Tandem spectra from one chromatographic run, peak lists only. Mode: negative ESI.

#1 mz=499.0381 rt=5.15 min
{"ions": [[453.0320, 999], [302.2291, 269], [221.0298, 242], [142.0872, 277]]}

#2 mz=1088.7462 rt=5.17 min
{"ions": [[893.6141, 266], [677.6635, 242], [302.2345, 395], [197.1293, 999], [155.0824, 348], [143.1178, 285]]}

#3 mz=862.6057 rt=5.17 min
{"ions": [[549.0333, 130], [399.8267, 118], [302.2355, 246], [296.3488, 118], [248.1134, 138], [214.9438, 999], [213.0145, 184], [149.8111, 122], [132.1382, 118], [60.9448, 241], [60.9417, 178]]}

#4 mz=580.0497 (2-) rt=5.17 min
{"ions": [[580.0496, 999], [397.8979, 75], [367.0347, 110], [362.0141, 67], [315.5601, 67], [302.1897, 81], [264.6482, 72], [214.9411, 540], [214.9163, 83], [146.4662, 63], [119.4412, 68], [100.7708, 58], [75.2707, 61], [73.2419, 59], [68.5447, 69], [67.3672, 70], [66.4238, 54], [66.2995, 59], [65.2760, 72], [60.9436, 70], [60.9403, 127], [60.1828, 58]]}

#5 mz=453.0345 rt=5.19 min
{"ions": [[453.0354, 999], [281.8543, 104], [213.0140, 390], [143.0104, 249]]}

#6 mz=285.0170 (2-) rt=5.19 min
{"ions": [[264.9902, 248], [257.0221, 999], [250.2586, 72], [244.9822, 95], [217.3412, 243], [217.3151, 144], [216.9887, 163], [209.8694, 74], [161.1227, 85], [76.3697, 73], [60.6966, 99], [51.5589, 75]]}

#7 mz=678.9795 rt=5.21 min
{"ions": [[314.9873, 219], [217.1732, 371], [217.1496, 314], [166.9917, 999], [81.9306, 145]]}

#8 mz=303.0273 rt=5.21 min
{"ions": [[282.9814, 363], [257.0215, 999], [254.9848, 225], [234.9995, 177], [216.9895, 281], [121.0159, 107], [78.0375, 102]]}

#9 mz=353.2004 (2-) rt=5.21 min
{"ions": [[353.2001, 999], [349.3411, 42], [332.9807, 70], [312.9935, 54], [302.1935, 78], [266.9866, 75], [233.6644, 45], [216.5132, 75], [216.4816, 39], [213.9129, 49], [157.3816, 41], [131.1146, 41], [114.8367, 37], [103.6114, 52], [96.9589, 375], [91.4129, 41], [60.9876, 71], [60.9842, 46]]}

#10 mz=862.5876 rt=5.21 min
{"ions": [[838.0341, 472], [228.0036, 466], [213.0140, 982], [60.9874, 999]]}

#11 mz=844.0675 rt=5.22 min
{"ions": [[779.5046, 708], [303.0356, 613], [302.1893, 999], [128.1641, 557], [67.0910, 691], [60.9866, 904], [60.9836, 936]]}

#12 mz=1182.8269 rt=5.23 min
{"ions": [[976.8684, 875], [692.8813, 809], [549.3514, 865], [197.1294, 999]]}

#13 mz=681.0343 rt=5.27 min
{"ions": [[472.1172, 493], [403.9283, 425], [389.8727, 474], [313.1898, 425], [71.1046, 440], [60.9853, 999], [57.8965, 458]]}

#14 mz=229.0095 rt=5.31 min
{"ions": [[229.0094, 999]]}

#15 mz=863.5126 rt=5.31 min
{"ions": [[615.2255, 177], [328.1640, 183], [215.1039, 999], [213.0140, 391], [181.9814, 150], [60.9060, 220], [60.9031, 243]]}

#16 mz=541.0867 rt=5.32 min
{"ions": [[497.0968, 999], [308.0537, 105], [302.2368, 232], [261.2438, 117], [213.0134, 625], [60.9895, 346]]}

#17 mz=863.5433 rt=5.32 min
{"ions": [[682.0489, 64], [649.0447, 33], [629.0363, 30], [580.0489, 57], [528.6826, 26], [436.0255, 32], [435.0224, 310], [407.0323, 31], [387.0257, 88], [367.0184, 178], [347.0137, 130], [327.0090, 30], [257.0049, 50], [214.0174, 53], [213.0142, 999], [193.0082, 91], [60.9871, 25], [60.9841, 40]]}

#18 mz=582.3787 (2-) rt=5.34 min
{"ions": [[297.2806, 780], [214.9379, 999], [214.9120, 624], [149.4180, 162], [140.8661, 199], [74.8552, 166], [68.8364, 196], [60.9439, 293], [50.3004, 155]]}

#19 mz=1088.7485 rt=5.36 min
{"ions": [[893.6378, 181], [890.3505, 181], [508.3531, 257], [398.6655, 169], [256.2036, 175], [247.0340, 165], [214.9595, 516], [214.9331, 999], [197.1290, 437], [143.1181, 193]]}

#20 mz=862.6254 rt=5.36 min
{"ions": [[806.1531, 757], [467.5639, 742], [391.1314, 685], [323.0024, 774], [213.0147, 999]]}

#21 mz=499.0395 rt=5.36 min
{"ions": [[453.0345, 999], [302.1874, 216], [221.8324, 191], [213.0118, 209], [199.1486, 186]]}

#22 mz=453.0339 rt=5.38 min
{"ions": [[453.0345, 999], [288.7930, 80], [213.0140, 361], [208.1429, 62], [187.0683, 69], [143.0099, 129], [68.9496, 76]]}

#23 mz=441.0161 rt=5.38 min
{"ions": [[441.0172, 999], [335.9988, 93], [281.8395, 75], [244.0956, 65], [96.9589, 134], [60.9902, 89], [60.9872, 108]]}

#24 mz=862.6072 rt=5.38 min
{"ions": [[653.0448, 475], [353.1355, 454], [218.9307, 999], [213.0138, 598], [193.1932, 443], [183.8893, 402], [170.0229, 407]]}

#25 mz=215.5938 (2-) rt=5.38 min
{"ions": [[218.9171, 454], [194.9861, 665], [186.8985, 302], [166.9921, 338], [157.8624, 300], [145.7001, 193], [125.8725, 999], [122.8930, 486], [120.8923, 216], [60.6355, 381], [57.6327, 205], [57.3973, 185]]}

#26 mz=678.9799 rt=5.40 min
{"ions": [[678.9827, 274], [314.9879, 510], [231.2700, 232], [166.9923, 999], [116.0686, 208]]}

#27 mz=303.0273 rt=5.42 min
{"ions": [[282.9814, 429], [257.0211, 999], [254.9861, 173], [216.9896, 307], [123.9359, 143]]}

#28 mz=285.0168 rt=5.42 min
{"ions": [[264.9872, 171], [257.0208, 999], [244.9826, 163], [216.9893, 78], [97.8620, 68], [61.0079, 78], [57.0238, 80]]}

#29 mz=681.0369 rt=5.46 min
{"ions": [[681.0364, 822], [572.0283, 392], [302.2343, 557], [294.3605, 385], [134.9424, 439], [60.9851, 999]]}

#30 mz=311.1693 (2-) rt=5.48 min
{"ions": [[311.1689, 999], [293.2133, 15], [290.9835, 66], [270.9994, 15], [217.0412, 44], [201.7815, 12], [192.3477, 10], [184.0197, 18], [183.0115, 102], [179.5211, 11], [174.9560, 12], [136.9088, 15], [114.8864, 10], [98.9545, 14], [74.7975, 11], [69.7734, 11], [60.7106, 17], [60.6173, 11]]}

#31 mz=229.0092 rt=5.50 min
{"ions": [[229.0092, 999], [215.0970, 7]]}

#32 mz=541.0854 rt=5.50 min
{"ions": [[497.0949, 999], [448.9258, 141], [313.8226, 133], [301.8890, 128], [256.2854, 158], [215.1144, 172], [215.0791, 263], [215.0736, 280], [215.0394, 143], [213.0142, 608], [98.8697, 120], [60.9877, 151], [60.9010, 180]]}

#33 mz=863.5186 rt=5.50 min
{"ions": [[280.2008, 516], [215.9043, 473], [213.0143, 999], [122.0984, 398], [83.0932, 478], [60.9850, 853]]}

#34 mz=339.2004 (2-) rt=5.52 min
{"ions": [[339.1998, 999], [318.9831, 64], [302.2385, 45], [298.9926, 21], [278.9847, 43], [216.6791, 33], [190.9915, 24], [183.0111, 89], [109.2267, 24], [88.9400, 19], [70.9143, 20], [67.7421, 24], [60.9868, 26], [55.6865, 22]]}

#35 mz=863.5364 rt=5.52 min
{"ions": [[621.8185, 540], [329.3346, 536], [213.0136, 935], [166.1689, 574], [66.9736, 606], [60.9869, 740], [60.9839, 999]]}

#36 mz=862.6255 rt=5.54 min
{"ions": [[626.8919, 556], [523.6965, 454], [237.2522, 443], [213.0139, 999]]}

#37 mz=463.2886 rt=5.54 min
{"ions": [[463.2912, 363], [355.6713, 109], [245.2173, 101], [149.0170, 96], [112.1268, 114], [96.9591, 999], [70.0601, 91]]}

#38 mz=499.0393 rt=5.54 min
{"ions": [[453.0315, 999], [302.1930, 253], [134.0718, 246], [79.0042, 178], [52.0274, 205]]}

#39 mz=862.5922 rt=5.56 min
{"ions": [[228.8712, 617], [213.0138, 999], [102.0937, 623], [63.0505, 581]]}

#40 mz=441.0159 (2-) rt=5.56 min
{"ions": [[441.0157, 999], [395.2415, 74], [293.6876, 84], [271.0547, 66], [215.5952, 449], [147.6262, 67], [96.9590, 90], [92.2830, 62], [60.8244, 105], [59.3336, 71]]}

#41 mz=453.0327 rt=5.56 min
{"ions": [[453.0348, 999], [403.7557, 92], [310.0543, 93], [214.9644, 172], [214.9387, 619], [213.0139, 399], [159.1067, 82], [143.0109, 225], [118.9572, 82], [60.9445, 103], [60.9416, 124]]}

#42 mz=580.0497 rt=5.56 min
{"ions": [[580.0500, 999], [367.0356, 70], [327.1262, 55], [248.9301, 54], [214.9533, 118], [214.9277, 350], [60.9412, 148]]}

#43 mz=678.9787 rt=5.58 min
{"ions": [[528.3097, 187], [471.0559, 173], [431.9172, 159], [166.9921, 999], [60.9839, 245]]}

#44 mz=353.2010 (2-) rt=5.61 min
{"ions": [[353.2009, 999], [328.2359, 57], [312.9928, 90], [307.7133, 57], [216.4953, 226], [184.4930, 64], [96.9592, 406], [60.3301, 50], [57.8175, 52], [52.0539, 47], [52.0121, 58]]}

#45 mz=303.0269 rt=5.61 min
{"ions": [[282.9816, 434], [262.9928, 194], [257.0219, 999], [244.0175, 171], [242.9886, 127], [234.9977, 173], [217.1562, 492], [216.9892, 290], [213.0120, 132], [154.0087, 120]]}

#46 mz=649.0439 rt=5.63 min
{"ions": [[649.0452, 999], [643.4127, 154], [537.2881, 142], [452.8123, 135], [435.0227, 260], [378.8595, 121], [325.6710, 120], [302.1899, 253], [259.3163, 130], [223.7760, 133], [178.1476, 127], [110.9221, 128], [104.9284, 124], [78.9586, 154], [74.0159, 129], [60.9851, 346]]}

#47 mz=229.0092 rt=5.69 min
{"ions": [[229.0091, 999], [215.0955, 7]]}

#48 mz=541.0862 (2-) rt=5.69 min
{"ions": [[497.0970, 999], [215.0804, 803], [213.0138, 750], [198.8525, 124], [195.0226, 115], [185.8056, 113], [76.7385, 107], [60.9020, 236], [53.6249, 112]]}

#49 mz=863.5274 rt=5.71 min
{"ions": [[854.8503, 333], [737.6956, 358], [327.9322, 387], [213.0142, 999], [78.0375, 343], [60.9863, 676], [60.9833, 389]]}

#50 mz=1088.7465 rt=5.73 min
{"ions": [[1088.7528, 504], [389.1700, 297], [285.9719, 376], [256.2041, 608], [197.1296, 999], [186.1247, 402], [182.2112, 300], [155.0816, 700], [144.1027, 299], [143.1183, 325]]}

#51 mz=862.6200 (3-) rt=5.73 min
{"ions": [[2366.1626, 999]]}

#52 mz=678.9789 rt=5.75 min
{"ions": [[630.0502, 167], [314.9842, 148], [302.1887, 264], [244.2013, 145], [183.1340, 136], [166.9919, 999], [162.1615, 172], [60.9869, 167], [60.9836, 258], [58.9607, 158]]}

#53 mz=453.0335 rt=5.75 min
{"ions": [[453.0344, 999], [380.9365, 93], [345.8047, 81], [213.0140, 465], [193.8237, 86], [143.0107, 270], [72.0514, 89], [63.9996, 79], [62.0543, 73]]}

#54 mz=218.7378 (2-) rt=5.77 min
{"ions": [[198.9995, 794], [198.9815, 990], [190.9899, 371], [178.9925, 627], [170.9869, 999], [154.9920, 373], [132.9897, 476], [114.0067, 274], [89.0235, 337], [88.2305, 298], [68.4635, 243], [62.0778, 261], [60.6393, 438], [58.4466, 273], [53.4357, 273]]}

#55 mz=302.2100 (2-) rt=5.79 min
{"ions": [[257.0204, 473], [256.0244, 307], [216.9883, 161], [214.9072, 217], [214.8824, 999], [141.2514, 138], [126.5741, 146], [119.9131, 126], [79.2083, 136], [78.3680, 133], [60.9589, 301], [58.8794, 139], [58.2742, 149], [53.5555, 126], [51.6565, 135]]}

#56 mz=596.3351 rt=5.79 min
{"ions": [[596.3373, 322], [399.8208, 111], [375.2419, 123], [303.3074, 144], [248.1651, 109], [214.8844, 999], [140.9963, 128], [96.1277, 119], [60.9578, 214]]}

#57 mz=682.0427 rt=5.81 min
{"ions": [[682.0410, 715], [600.8522, 313], [583.4782, 343], [579.4730, 348], [453.0336, 854], [396.8548, 367], [302.1893, 591], [213.0144, 356], [143.0107, 325], [60.9884, 999]]}

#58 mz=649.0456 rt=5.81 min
{"ions": [[649.0454, 999], [541.0375, 154], [435.0186, 155], [213.8825, 138], [60.9854, 351]]}

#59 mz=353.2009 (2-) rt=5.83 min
{"ions": [[353.2003, 999], [333.0017, 47], [266.9868, 56], [264.9886, 53], [216.5054, 70], [136.3803, 40], [123.7238, 38], [96.9590, 363], [95.9139, 43], [65.8338, 39], [60.9972, 36], [60.9887, 58], [52.4464, 39]]}

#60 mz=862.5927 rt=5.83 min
{"ions": [[302.1878, 930], [243.7878, 500], [213.0139, 999], [60.9866, 806], [60.9833, 742]]}

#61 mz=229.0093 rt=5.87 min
{"ions": [[229.0092, 999]]}

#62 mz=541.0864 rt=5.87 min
{"ions": [[497.0943, 986], [385.2293, 141], [213.0135, 999], [187.9809, 131], [157.0120, 132], [77.9583, 145]]}

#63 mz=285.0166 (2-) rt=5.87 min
{"ions": [[308.2141, 85], [264.9873, 359], [257.0217, 999], [244.9847, 221], [216.9892, 171], [215.6979, 145], [215.6727, 276], [188.9361, 71], [187.0225, 98], [178.9920, 79], [170.2181, 88], [139.8269, 76], [76.8635, 78], [73.5300, 77], [64.2511, 80], [60.8150, 111], [57.2047, 74], [55.9597, 62], [55.6712, 59], [50.9913, 73]]}

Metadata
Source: Mus musculus
Mass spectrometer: Thermo Q Exactive HF-X Orbitrap
Preparation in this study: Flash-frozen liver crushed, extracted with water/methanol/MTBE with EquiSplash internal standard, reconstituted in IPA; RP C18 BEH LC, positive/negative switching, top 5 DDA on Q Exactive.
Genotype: wild type
Material: liver
Extract: water/methanol/MTBE liquid-liquid partition
Method: reversed phase C18 lipidomics, positive/negative switching
Strain: C57BL/6J
Project: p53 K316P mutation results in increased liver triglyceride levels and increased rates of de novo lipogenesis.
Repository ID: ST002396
